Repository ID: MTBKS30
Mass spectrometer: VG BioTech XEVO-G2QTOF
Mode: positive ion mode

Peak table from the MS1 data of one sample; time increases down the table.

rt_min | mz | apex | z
4.53 | 1060.454 | 5.2e2 | -
4.53 | 652.234 | 1.6e3 | -
4.53 | 1020.441 | 1.4e3 | -
4.53 | 1060.414 | 8.6e2 | 1
4.53 | 164.039 | 8.0e2 | -
4.53 | 510.189 | 7.7e2 | 1
4.53 | 633.201 | 6.8e2 | -
4.53 | 135.081 | 8.9e2 | -
4.53 | 652.211 | 5.1e2 | -
4.53 | 595.322 | 1.2e3 | -
4.53 | 1021.411 | 9.4e2 | 1
4.53 | 493.136 | 6.5e2 | -
4.53 | 1020.389 | 1.3e3 | -
4.53 | 1060.433 | 8.4e2 | -
4.53 | 639.246 | 5.2e2 | -
4.54 | 163.148 | 7.2e2 | -
4.54 | 964.509 | 5.7e2 | -
4.54 | 674.230 | 5.2e2 | -
4.54 | 646.273 | 1.4e3 | -
4.54 | 648.284 | 8.4e2 | -
4.54 | 777.234 | 1.2e3 | -
4.54 | 510.187 | 8.6e2 | -
4.54 | 1291.376 | 8.1e2 | -
4.54 | 417.268 | 6.1e2 | -
4.54 | 1338.424 | 1.6e3 | -
4.54 | 643.167 | 1.1e3 | -
4.54 | 626.167 | 1.2e3 | -
4.54 | 491.170 | 1.1e3 | -
4.54 | 652.223 | 8.7e2 | -
4.54 | 606.264 | 8.7e2 | -
4.54 | 211.170 | 5.9e2 | -
4.54 | 835.269 | 5.4e2 | -
4.55 | 1338.458 | 7.6e2 | -
4.55 | 1338.402 | 7.0e2 | 1
4.55 | 410.174 | 6.5e2 | -
4.55 | 666.260 | 1.2e3 | 1
4.55 | 604.270 | 7.1e2 | -
4.55 | 411.164 | 5.9e2 | -
4.55 | 629.152 | 5.5e2 | -
4.55 | 678.229 | 1.3e3 | -
